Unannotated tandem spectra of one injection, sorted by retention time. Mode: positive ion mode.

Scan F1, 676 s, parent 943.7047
| m/z | rel. int. |
|---|---|
| 226.9474 | 21 |
| 265.9575 | 14 |
| 289.2511 | 15 |
| 383.3298 | 52 |
| 384.3320 | 16 |
| 385.3333 | 15 |
| 423.3214 | 55 |
| 424.3187 | 15 |
| 480.5491 | 18 |
| 483.3438 | 100 |
| 484.3460 | 32 |
| 494.5654 | 18 |
| 495.5671 | 16 |
| 943.6974 | 11 |

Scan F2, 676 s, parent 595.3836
| m/z | rel. int. |
|---|---|
| 132.9856 | 6 |
| 209.0346 | 6 |
| 226.9488 | 15 |
| 253.1273 | 6 |
| 362.9258 | 14 |
| 401.7179 | 6 |
| 507.5852 | 6 |
| 509.2758 | 8 |
| 524.8304 | 7 |
| 525.2891 | 13 |
| 526.2888 | 8 |
| 593.3124 | 7 |
| 593.3466 | 6 |
| 595.3827 | 100 |

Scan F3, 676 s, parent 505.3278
| m/z | rel. int. |
|---|---|
| 111.1137 | 26 |
| 137.1258 | 30 |
| 171.0557 | 25 |
| 211.1203 | 29 |
| 247.2420 | 26 |
| 285.2588 | 27 |
| 292.8831 | 31 |
| 357.1819 | 35 |
| 369.0794 | 32 |
| 383.3268 | 51 |
| 437.2366 | 54 |
| 447.3131 | 32 |
| 458.2756 | 45 |
| 503.2827 | 100 |

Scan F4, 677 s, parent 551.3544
| m/z | rel. int. |
|---|---|
| 90.9737 | 10 |
| 114.0618 | 12 |
| 128.9450 | 10 |
| 215.0950 | 13 |
| 441.3199 | 12 |
| 481.2599 | 14 |
| 484.3414 | 11 |
| 502.2484 | 10 |
| 505.3216 | 14 |
| 506.3246 | 12 |
| 523.5682 | 12 |
| 548.3535 | 11 |
| 549.4032 | 14 |
| 551.3560 | 100 |

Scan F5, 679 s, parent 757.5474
| m/z | rel. int. |
|---|---|
| 151.1432 | 8 |
| 197.9701 | 8 |
| 216.9319 | 8 |
| 226.9516 | 17 |
| 242.9278 | 8 |
| 265.9618 | 15 |
| 294.9388 | 12 |
| 313.2679 | 7 |
| 616.5801 | 8 |
| 642.1539 | 7 |
| 673.5259 | 10 |
| 713.3810 | 10 |
| 755.4503 | 27 |
| 757.5424 | 100 |

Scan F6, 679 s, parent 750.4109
| m/z | rel. int. |
|---|---|
| 158.9629 | 14 |
| 227.1951 | 11 |
| 362.9220 | 14 |
| 679.4502 | 13 |
| 695.3494 | 15 |
| 709.2519 | 12 |
| 709.3762 | 100 |
| 710.3890 | 42 |
| 711.3770 | 46 |
| 712.3810 | 25 |
| 713.3957 | 11 |
| 746.8367 | 17 |
| 747.8521 | 28 |
| 748.8543 | 16 |

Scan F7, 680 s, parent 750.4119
| m/z | rel. int. |
|---|---|
| 181.1195 | 7 |
| 226.9456 | 16 |
| 265.9589 | 9 |
| 270.9735 | 7 |
| 494.5642 | 9 |
| 500.3707 | 7 |
| 694.3444 | 8 |
| 695.3337 | 8 |
| 709.3780 | 100 |
| 710.3795 | 61 |
| 711.3771 | 78 |
| 712.3779 | 33 |
| 746.8517 | 10 |
| 747.8433 | 14 |

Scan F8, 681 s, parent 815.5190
| m/z | rel. int. |
|---|---|
| 132.9874 | 7 |
| 150.1218 | 10 |
| 158.9656 | 8 |
| 214.1146 | 7 |
| 226.9506 | 35 |
| 265.9631 | 12 |
| 337.1336 | 7 |
| 494.5652 | 8 |
| 515.8927 | 10 |
| 540.8714 | 10 |
| 566.8931 | 9 |
| 683.4423 | 9 |
| 813.4900 | 8 |
| 815.5107 | 100 |

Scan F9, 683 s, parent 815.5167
| m/z | rel. int. |
|---|---|
| 135.0011 | 10 |
| 158.9866 | 12 |
| 226.8091 | 8 |
| 226.9480 | 20 |
| 231.0219 | 8 |
| 268.9493 | 9 |
| 321.8718 | 8 |
| 392.9016 | 8 |
| 456.5460 | 9 |
| 494.5737 | 9 |
| 751.4214 | 8 |
| 811.4153 | 10 |
| 813.5330 | 10 |
| 815.5132 | 100 |

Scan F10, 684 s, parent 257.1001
| m/z | rel. int. |
|---|---|
| 112.0004 | 100 |
| 115.0776 | 86 |
| 188.0606 | 93 |
| 214.1174 | 89 |
| 239.1418 | 93 |
| 255.1756 | 77 |

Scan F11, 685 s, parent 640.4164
| m/z | rel. int. |
|---|---|
| 122.0949 | 89 |
| 158.9657 | 100 |
| 165.0129 | 61 |
| 196.0955 | 67 |
| 197.9701 | 54 |
| 258.1128 | 58 |
| 265.9642 | 95 |
| 276.1250 | 67 |
| 334.0103 | 61 |
| 349.2914 | 62 |
| 569.3020 | 75 |
| 637.3216 | 74 |
| 637.5419 | 87 |
| 638.3726 | 60 |

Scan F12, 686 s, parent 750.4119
| m/z | rel. int. |
|---|---|
| 693.3517 | 5 |
| 694.3547 | 4 |
| 709.3810 | 100 |
| 710.3835 | 50 |
| 711.3805 | 52 |
| 712.3830 | 18 |
| 713.3851 | 4 |
| 750.4064 | 3 |

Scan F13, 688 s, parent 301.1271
| m/z | rel. int. |
|---|---|
| 133.0822 | 7 |
| 184.8843 | 13 |
| 225.1077 | 8 |
| 283.1691 | 11 |
| 299.1845 | 16 |
| 299.2120 | 9 |
| 301.1246 | 100 |

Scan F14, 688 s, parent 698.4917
| m/z | rel. int. |
|---|---|
| 128.9542 | 9 |
| 158.9421 | 11 |
| 226.9494 | 100 |
| 311.2967 | 15 |
| 312.3006 | 8 |
| 362.9269 | 17 |
| 430.9181 | 15 |
| 498.9085 | 14 |
| 566.8864 | 16 |
| 634.8694 | 10 |
| 669.4481 | 9 |
| 695.6521 | 11 |
| 696.5076 | 12 |
| 698.4871 | 44 |

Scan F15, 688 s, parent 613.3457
| m/z | rel. int. |
|---|---|
| 226.9459 | 14 |
| 252.8807 | 9 |
| 271.3188 | 9 |
| 335.3483 | 9 |
| 345.2467 | 10 |
| 355.0690 | 10 |
| 362.9342 | 12 |
| 464.2907 | 11 |
| 479.0955 | 12 |
| 569.4567 | 10 |
| 609.6761 | 9 |
| 611.3451 | 20 |
| 611.4059 | 16 |
| 613.3416 | 100 |

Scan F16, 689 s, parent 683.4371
| m/z | rel. int. |
|---|---|
| 158.9667 | 7 |
| 199.0951 | 7 |
| 226.9493 | 10 |
| 245.1164 | 6 |
| 262.1129 | 7 |
| 272.1284 | 6 |
| 322.2865 | 6 |
| 378.9091 | 7 |
| 381.1383 | 6 |
| 613.3351 | 10 |
| 651.2538 | 6 |
| 681.4095 | 8 |
| 681.4824 | 7 |
| 683.4297 | 100 |

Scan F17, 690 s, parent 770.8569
| m/z | rel. int. |
|---|---|
| 158.9584 | 22 |
| 226.9506 | 100 |
| 265.9583 | 23 |
| 362.9233 | 30 |
| 430.9141 | 32 |
| 469.9253 | 14 |
| 498.9037 | 34 |
| 550.7628 | 13 |
| 566.8863 | 13 |
| 566.9529 | 12 |
| 634.8765 | 33 |
| 635.8815 | 16 |
| 702.8607 | 21 |
| 768.4415 | 12 |

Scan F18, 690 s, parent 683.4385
| m/z | rel. int. |
|---|---|
| 226.9509 | 13 |
| 285.1309 | 6 |
| 311.2909 | 5 |
| 455.3097 | 5 |
| 488.7965 | 6 |
| 493.5339 | 6 |
| 497.2551 | 7 |
| 547.9684 | 6 |
| 614.1453 | 6 |
| 626.5831 | 6 |
| 679.4891 | 6 |
| 681.3923 | 6 |
| 681.4449 | 10 |
| 683.4319 | 100 |

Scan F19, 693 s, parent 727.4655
| m/z | rel. int. |
|---|---|
| 200.1353 | 6 |
| 216.9214 | 6 |
| 226.9499 | 8 |
| 252.8705 | 8 |
| 316.1096 | 6 |
| 471.2883 | 6 |
| 657.3740 | 10 |
| 669.4711 | 5 |
| 685.4404 | 20 |
| 686.4298 | 7 |
| 723.5148 | 7 |
| 725.4784 | 8 |
| 725.6002 | 5 |
| 727.4593 | 100 |

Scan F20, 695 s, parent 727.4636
| m/z | rel. int. |
|---|---|
| 200.9497 | 6 |
| 217.0720 | 6 |
| 226.9469 | 25 |
| 524.8239 | 10 |
| 591.4855 | 8 |
| 660.7802 | 8 |
| 665.3826 | 6 |
| 685.4352 | 17 |
| 687.4269 | 6 |
| 723.5533 | 11 |
| 724.5762 | 9 |
| 725.3447 | 8 |
| 725.4458 | 7 |
| 727.4547 | 100 |

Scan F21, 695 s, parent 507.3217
| m/z | rel. int. |
|---|---|
| 188.0961 | 9 |
| 256.2654 | 12 |
| 325.9766 | 8 |
| 365.1919 | 8 |
| 369.2233 | 8 |
| 415.6943 | 8 |
| 437.2299 | 11 |
| 463.2425 | 9 |
| 469.3298 | 11 |
| 478.3136 | 10 |
| 504.5087 | 18 |
| 505.3017 | 8 |
| 505.3356 | 17 |
| 507.3275 | 100 |

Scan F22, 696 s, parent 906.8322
| m/z | rel. int. |
|---|---|
| 158.9602 | 23 |
| 226.9503 | 100 |
| 265.9629 | 16 |
| 494.5660 | 24 |
| 498.8985 | 20 |
| 503.2474 | 16 |
| 566.8801 | 16 |
| 582.3057 | 22 |
| 634.8765 | 24 |
| 702.8596 | 32 |
| 770.8509 | 46 |
| 885.5704 | 18 |
| 903.5709 | 39 |
| 904.5707 | 52 |

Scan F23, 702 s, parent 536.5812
| m/z | rel. int. |
|---|---|
| 129.9872 | 100 |
| 265.9619 | 47 |
| 285.2997 | 63 |
| 336.9242 | 64 |
| 401.9501 | 46 |
| 455.3083 | 62 |
| 471.7987 | 46 |
| 490.8020 | 45 |
| 492.5399 | 80 |
| 493.3407 | 44 |
| 494.5335 | 67 |
| 520.5678 | 46 |
| 534.3577 | 46 |
| 534.6062 | 71 |

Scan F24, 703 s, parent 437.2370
| m/z | rel. int. |
|---|---|
| 142.0593 | 5 |
| 186.8869 | 4 |
| 214.2437 | 5 |
| 236.9136 | 4 |
| 251.0388 | 4 |
| 301.1727 | 4 |
| 361.2941 | 4 |
| 371.1551 | 5 |
| 426.7908 | 5 |
| 434.2145 | 5 |
| 434.2848 | 10 |
| 435.2239 | 5 |
| 435.2606 | 6 |
| 437.2344 | 100 |

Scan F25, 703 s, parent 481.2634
| m/z | rel. int. |
|---|---|
| 107.9704 | 4 |
| 212.0092 | 5 |
| 226.9451 | 5 |
| 229.1389 | 4 |
| 282.3156 | 4 |
| 351.1964 | 7 |
| 369.9176 | 5 |
| 411.0184 | 5 |
| 441.2953 | 11 |
| 442.3049 | 6 |
| 446.2805 | 5 |
| 479.2488 | 4 |
| 479.2870 | 6 |
| 481.2629 | 100 |

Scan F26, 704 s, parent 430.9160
| m/z | rel. int. |
|---|---|
| 149.0158 | 5 |
| 156.9851 | 4 |
| 158.9626 | 18 |
| 226.9500 | 100 |
| 227.9522 | 8 |
| 296.9872 | 4 |
| 311.2858 | 4 |
| 362.9234 | 5 |
| 363.9189 | 4 |
| 416.2511 | 4 |
| 428.7278 | 4 |
| 429.1656 | 5 |
| 429.2566 | 7 |
| 429.3134 | 23 |

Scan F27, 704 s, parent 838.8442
| m/z | rel. int. |
|---|---|
| 173.0769 | 15 |
| 226.9498 | 100 |
| 265.9577 | 16 |
| 294.9352 | 15 |
| 362.9236 | 37 |
| 430.9091 | 43 |
| 498.8955 | 17 |
| 566.8864 | 34 |
| 634.8745 | 28 |
| 688.7700 | 14 |
| 702.8613 | 33 |
| 772.5052 | 16 |
| 835.6097 | 24 |
| 838.8355 | 25 |

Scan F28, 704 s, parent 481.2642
| m/z | rel. int. |
|---|---|
| 109.1000 | 6 |
| 122.0949 | 8 |
| 173.0208 | 6 |
| 231.1216 | 6 |
| 259.0730 | 6 |
| 274.1409 | 7 |
| 276.1648 | 6 |
| 355.2310 | 6 |
| 424.3459 | 8 |
| 441.2914 | 36 |
| 442.2973 | 13 |
| 478.3833 | 7 |
| 479.2271 | 9 |
| 481.2604 | 100 |

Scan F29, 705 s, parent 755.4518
| m/z | rel. int. |
|---|---|
| 694.3516 | 4 |
| 695.3458 | 7 |
| 696.3560 | 3 |
| 709.3865 | 5 |
| 710.3795 | 40 |
| 711.3771 | 100 |
| 712.3786 | 60 |
| 713.3845 | 23 |
| 714.3851 | 3 |
| 755.4603 | 4 |

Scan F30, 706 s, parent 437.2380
| m/z | rel. int. |
|---|---|
| 108.0778 | 7 |
| 152.1139 | 6 |
| 184.8863 | 6 |
| 234.9232 | 4 |
| 252.8741 | 5 |
| 282.3187 | 5 |
| 289.1618 | 6 |
| 320.8674 | 5 |
| 370.2082 | 5 |
| 434.2936 | 6 |
| 434.3233 | 8 |
| 434.4353 | 6 |
| 435.3676 | 6 |
| 437.2352 | 100 |

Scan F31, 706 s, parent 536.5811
| m/z | rel. int. |
|---|---|
| 200.9476 | 7 |
| 226.9476 | 10 |
| 256.2624 | 8 |
| 284.2936 | 7 |
| 285.3011 | 7 |
| 354.8010 | 7 |
| 492.5518 | 14 |
| 499.8024 | 8 |
| 508.5547 | 10 |
| 533.3778 | 10 |
| 534.3220 | 9 |
| 534.5714 | 11 |
| 534.8345 | 9 |
| 536.5753 | 100 |

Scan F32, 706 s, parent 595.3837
| m/z | rel. int. |
|---|---|
| 226.9464 | 19 |
| 256.1222 | 7 |
| 265.9847 | 7 |
| 269.3027 | 7 |
| 323.1129 | 7 |
| 354.9810 | 7 |
| 485.1607 | 6 |
| 492.5516 | 12 |
| 493.5570 | 8 |
| 525.2859 | 19 |
| 531.3755 | 8 |
| 593.3875 | 7 |
| 593.6595 | 7 |
| 595.3776 | 100 |

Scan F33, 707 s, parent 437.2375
| m/z | rel. int. |
|---|---|
| 149.0174 | 6 |
| 193.1671 | 5 |
| 214.2140 | 5 |
| 230.8778 | 5 |
| 235.2105 | 6 |
| 254.2849 | 10 |
| 271.7748 | 5 |
| 298.3177 | 5 |
| 315.1209 | 6 |
| 371.1693 | 5 |
| 434.2829 | 7 |
| 435.2133 | 9 |
| 435.3534 | 5 |
| 437.2366 | 100 |

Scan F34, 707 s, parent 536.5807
| m/z | rel. int. |
|---|---|
| 129.9847 | 11 |
| 208.2099 | 8 |
| 236.2128 | 9 |
| 265.9635 | 16 |
| 284.2944 | 20 |
| 421.1521 | 8 |
| 494.5388 | 11 |
| 533.1857 | 8 |
| 533.2731 | 8 |
| 533.4431 | 10 |
| 534.3307 | 12 |
| 534.5486 | 10 |
| 534.5819 | 11 |
| 536.5787 | 100 |

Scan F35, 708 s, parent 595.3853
| m/z | rel. int. |
|---|---|
| 226.9537 | 23 |
| 259.1064 | 13 |
| 282.3135 | 15 |
| 284.2991 | 9 |
| 362.9330 | 17 |
| 469.2388 | 9 |
| 492.5591 | 10 |
| 509.2708 | 10 |
| 525.2911 | 31 |
| 550.5828 | 11 |
| 551.5967 | 10 |
| 593.3692 | 22 |
| 593.6563 | 10 |
| 595.3821 | 100 |

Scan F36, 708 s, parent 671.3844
| m/z | rel. int. |
|---|---|
| 158.9671 | 5 |
| 195.0976 | 4 |
| 226.9534 | 5 |
| 227.0714 | 5 |
| 265.9649 | 5 |
| 307.1685 | 10 |
| 321.2356 | 7 |
| 353.2148 | 8 |
| 386.1917 | 6 |
| 387.2053 | 4 |
| 401.9369 | 7 |
| 419.1697 | 5 |
| 668.6122 | 7 |
| 671.3823 | 100 |

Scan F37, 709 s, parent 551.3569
| m/z | rel. int. |
|---|---|
| 129.9822 | 7 |
| 194.2333 | 9 |
| 254.2809 | 8 |
| 256.2770 | 15 |
| 311.3091 | 7 |
| 466.2502 | 7 |
| 481.2653 | 16 |
| 503.2335 | 10 |
| 508.5473 | 100 |
| 509.5460 | 43 |
| 510.5529 | 9 |
| 548.3600 | 10 |
| 549.3508 | 10 |
| 551.3524 | 96 |

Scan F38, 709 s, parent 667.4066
| m/z | rel. int. |
|---|---|
| 158.9624 | 36 |
| 169.0442 | 20 |
| 217.1989 | 25 |
| 226.9506 | 100 |
| 233.1937 | 25 |
| 311.2927 | 44 |
| 328.2277 | 22 |
| 362.9255 | 57 |
| 419.1678 | 31 |
| 430.9105 | 35 |
| 498.9018 | 22 |
| 500.0517 | 20 |
| 631.3835 | 26 |
| 667.4017 | 90 |

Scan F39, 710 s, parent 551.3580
| m/z | rel. int. |
|---|---|
| 207.0934 | 15 |
| 209.0428 | 8 |
| 254.2840 | 8 |
| 354.3806 | 8 |
| 425.7213 | 10 |
| 481.2558 | 19 |
| 485.2870 | 10 |
| 492.5573 | 10 |
| 508.5439 | 87 |
| 509.5472 | 54 |
| 510.5450 | 12 |
| 534.5726 | 9 |
| 543.8715 | 8 |
| 551.3550 | 100 |

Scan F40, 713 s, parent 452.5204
| m/z | rel. int. |
|---|---|
| 179.9994 | 4 |
| 192.2218 | 4 |
| 200.8601 | 3 |
| 301.1772 | 3 |
| 307.1615 | 4 |
| 328.0185 | 3 |
| 385.1807 | 3 |
| 385.2862 | 3 |
| 387.2068 | 3 |
| 405.0182 | 3 |
| 408.1057 | 3 |
| 449.2832 | 3 |
| 450.2827 | 3 |
| 452.5151 | 100 |

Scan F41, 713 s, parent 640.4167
| m/z | rel. int. |
|---|---|
| 158.9594 | 12 |
| 189.1683 | 12 |
| 199.0925 | 10 |
| 214.1094 | 13 |
| 226.9540 | 18 |
| 243.1234 | 11 |
| 268.3041 | 12 |
| 271.1151 | 10 |
| 372.1714 | 11 |
| 569.3182 | 15 |
| 637.5196 | 15 |
| 637.7485 | 11 |
| 638.4103 | 11 |
| 640.4106 | 100 |

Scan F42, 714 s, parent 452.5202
| m/z | rel. int. |
|---|---|
| 226.9534 | 4 |
| 236.8305 | 5 |
| 310.9928 | 4 |
| 315.1656 | 3 |
| 321.8795 | 3 |
| 373.2240 | 5 |
| 382.9221 | 4 |
| 387.2503 | 3 |
| 399.2439 | 4 |
| 409.3246 | 4 |
| 414.2588 | 4 |
| 419.2578 | 5 |
| 450.2010 | 3 |
| 452.5169 | 100 |

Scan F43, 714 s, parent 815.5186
| m/z | rel. int. |
|---|---|
| 158.9621 | 86 |
| 162.0507 | 47 |
| 200.9578 | 84 |
| 207.0965 | 51 |
| 216.9201 | 52 |
| 226.9517 | 100 |
| 259.1185 | 55 |
| 265.9585 | 81 |
| 317.1371 | 56 |
| 362.9250 | 83 |
| 396.3184 | 47 |
| 473.8462 | 54 |
| 494.2686 | 57 |
| 702.8811 | 57 |

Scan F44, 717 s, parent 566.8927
| m/z | rel. int. |
|---|---|
| 158.9619 | 40 |
| 158.9897 | 9 |
| 159.9699 | 11 |
| 226.9501 | 100 |
| 265.9578 | 9 |
| 294.9395 | 30 |
| 362.9253 | 54 |
| 430.9103 | 26 |
| 461.2632 | 9 |
| 510.5614 | 9 |
| 530.5278 | 11 |
| 563.3763 | 11 |
| 564.6387 | 12 |
| 565.3688 | 25 |

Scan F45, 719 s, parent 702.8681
| m/z | rel. int. |
|---|---|
| 129.9870 | 12 |
| 158.9626 | 37 |
| 226.9506 | 65 |
| 227.9528 | 13 |
| 271.0713 | 10 |
| 294.9378 | 14 |
| 362.9232 | 30 |
| 430.9156 | 100 |
| 431.9194 | 14 |
| 498.9042 | 33 |
| 566.8873 | 18 |
| 634.8716 | 12 |
| 645.3801 | 11 |
| 699.4120 | 13 |

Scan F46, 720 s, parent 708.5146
| m/z | rel. int. |
|---|---|
| 226.9492 | 21 |
| 439.2019 | 51 |
| 440.2091 | 22 |
| 495.2691 | 100 |
| 496.2715 | 34 |
| 551.3284 | 53 |
| 552.3317 | 38 |
| 553.3458 | 15 |
| 607.3892 | 16 |
| 608.4012 | 16 |
| 663.4528 | 83 |
| 664.4520 | 52 |
| 704.6118 | 27 |
| 708.5177 | 92 |

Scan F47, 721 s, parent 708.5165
| m/z | rel. int. |
|---|---|
| 384.1427 | 6 |
| 439.2023 | 19 |
| 440.2056 | 4 |
| 495.2655 | 100 |
| 496.2678 | 38 |
| 551.3302 | 48 |
| 552.3323 | 16 |
| 607.3901 | 19 |
| 608.3945 | 8 |
| 663.4528 | 46 |
| 664.4574 | 32 |
| 665.4577 | 5 |
| 705.6102 | 6 |
| 708.5112 | 70 |

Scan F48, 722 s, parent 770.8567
| m/z | rel. int. |
|---|---|
| 108.0800 | 100 |
| 109.0833 | 26 |
| 158.9612 | 52 |
| 226.9500 | 78 |
| 362.9255 | 18 |
| 394.1981 | 10 |
| 430.9120 | 52 |
| 498.9031 | 41 |
| 566.8898 | 28 |
| 634.8747 | 26 |
| 658.6002 | 11 |
| 704.6138 | 41 |
| 705.6219 | 27 |
| 726.5899 | 11 |

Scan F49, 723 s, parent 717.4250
| m/z | rel. int. |
|---|---|
| 158.9601 | 8 |
| 189.1025 | 9 |
| 195.0949 | 13 |
| 226.9482 | 16 |
| 293.8272 | 8 |
| 294.9336 | 11 |
| 321.2367 | 14 |
| 353.2081 | 15 |
| 387.2037 | 19 |
| 430.9002 | 11 |
| 663.4611 | 10 |
| 686.9711 | 8 |
| 715.4174 | 15 |
| 717.4211 | 100 |

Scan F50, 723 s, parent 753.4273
| m/z | rel. int. |
|---|---|
| 158.9618 | 9 |
| 226.9519 | 14 |
| 419.2428 | 9 |
| 430.9190 | 9 |
| 683.4294 | 9 |
| 685.4343 | 100 |
| 686.4391 | 51 |
| 687.4301 | 12 |
| 709.3751 | 19 |
| 710.3759 | 11 |
| 711.3770 | 34 |
| 750.5080 | 10 |
| 751.4776 | 9 |
| 753.4266 | 15 |

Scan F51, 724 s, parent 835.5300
| m/z | rel. int. |
|---|---|
| 137.0138 | 6 |
| 158.9605 | 7 |
| 173.0759 | 100 |
| 176.1382 | 10 |
| 226.9500 | 39 |
| 294.9358 | 8 |
| 362.9265 | 8 |
| 430.9119 | 7 |
| 498.8946 | 6 |
| 566.8807 | 10 |
| 634.8748 | 17 |
| 702.8595 | 12 |
| 704.6140 | 8 |
| 771.4883 | 6 |

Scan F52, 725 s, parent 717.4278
| m/z | rel. int. |
|---|---|
| 137.0880 | 28 |
| 179.1883 | 27 |
| 195.1481 | 36 |
| 225.1818 | 25 |
| 253.2200 | 43 |
| 321.3202 | 36 |
| 323.2514 | 31 |
| 353.2942 | 30 |
| 363.0235 | 30 |
| 384.2924 | 30 |
| 387.2945 | 100 |
| 439.3116 | 33 |
| 448.0251 | 29 |
| 715.5938 | 40 |

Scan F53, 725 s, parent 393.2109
| m/z | rel. int. |
|---|---|
| 157.0251 | 38 |
| 159.0023 | 100 |
| 167.0737 | 39 |
| 213.9769 | 35 |
| 221.1407 | 31 |
| 227.0036 | 55 |
| 227.0257 | 34 |
| 240.1458 | 31 |
| 243.1815 | 35 |
| 257.1338 | 40 |
| 325.1546 | 31 |
| 326.2611 | 39 |
| 391.3064 | 30 |
| 391.4285 | 32 |

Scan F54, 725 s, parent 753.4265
| m/z | rel. int. |
|---|---|
| 94.0879 | 14 |
| 419.3541 | 13 |
| 419.8562 | 12 |
| 644.9620 | 7 |
| 665.6321 | 7 |
| 685.6064 | 100 |
| 686.6104 | 94 |
| 686.8152 | 8 |
| 687.6110 | 12 |
| 710.5637 | 12 |
| 711.5471 | 17 |
| 713.5677 | 8 |
| 727.6363 | 8 |
| 751.6494 | 9 |

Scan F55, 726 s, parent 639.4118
| m/z | rel. int. |
|---|---|
| 159.0208 | 71 |
| 199.1505 | 66 |
| 227.0052 | 62 |
| 249.2151 | 67 |
| 266.0307 | 100 |
| 283.2392 | 67 |
| 295.0072 | 63 |
| 309.3805 | 82 |
| 331.2772 | 74 |
| 403.0316 | 67 |
| 553.4174 | 81 |
| 569.4889 | 66 |
| 570.4531 | 84 |
| 574.6238 | 66 |

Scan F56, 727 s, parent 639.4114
| m/z | rel. int. |
|---|---|
| 197.9729 | 11 |
| 226.9501 | 15 |
| 227.9553 | 7 |
| 228.9511 | 6 |
| 287.1504 | 6 |
| 296.3255 | 6 |
| 324.8456 | 6 |
| 431.9068 | 9 |
| 444.9255 | 7 |
| 553.2636 | 6 |
| 569.3163 | 11 |
| 636.4213 | 8 |
| 637.1282 | 6 |
| 639.4033 | 100 |

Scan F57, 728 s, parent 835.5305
| m/z | rel. int. |
|---|---|
| 158.9652 | 20 |
| 173.0769 | 100 |
| 174.0813 | 12 |
| 226.9491 | 95 |
| 362.9235 | 16 |
| 399.2349 | 8 |
| 430.9084 | 24 |
| 498.8996 | 10 |
| 566.8915 | 22 |
| 568.0661 | 8 |
| 702.8601 | 11 |
| 703.8587 | 10 |
| 770.8436 | 17 |
| 771.4780 | 10 |

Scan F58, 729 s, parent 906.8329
| m/z | rel. int. |
|---|---|
| 158.9651 | 16 |
| 226.9500 | 100 |
| 243.0797 | 18 |
| 243.1227 | 17 |
| 245.0988 | 33 |
| 362.9203 | 31 |
| 430.9140 | 30 |
| 431.9051 | 21 |
| 566.8925 | 17 |
| 634.8831 | 18 |
| 770.8406 | 25 |
| 903.5605 | 31 |
| 904.5701 | 24 |
| 906.8244 | 19 |

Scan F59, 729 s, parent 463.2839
| m/z | rel. int. |
|---|---|
| 149.0190 | 34 |
| 158.9610 | 31 |
| 199.0863 | 22 |
| 226.9452 | 46 |
| 298.9593 | 20 |
| 325.0503 | 18 |
| 393.2053 | 47 |
| 394.2105 | 18 |
| 400.6998 | 20 |
| 430.9106 | 28 |
| 452.2775 | 17 |
| 459.3654 | 17 |
| 461.2810 | 19 |
| 463.2883 | 100 |

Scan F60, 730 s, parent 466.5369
| m/z | rel. int. |
|---|---|
| 158.9629 | 15 |
| 198.0209 | 7 |
| 226.9509 | 10 |
| 235.1242 | 8 |
| 243.0609 | 9 |
| 265.9627 | 27 |
| 391.0341 | 9 |
| 398.8976 | 8 |
| 425.0439 | 8 |
| 429.3345 | 7 |
| 463.2765 | 26 |
| 463.7768 | 31 |
| 464.3002 | 17 |
| 466.5317 | 100 |

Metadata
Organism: Cyanobacteria
Instrument: maXis
Preparation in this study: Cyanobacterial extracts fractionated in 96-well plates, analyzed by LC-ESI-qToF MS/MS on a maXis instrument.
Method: LC-ESI-qToF MS/MS, maXis
Study: Cyanobacteria
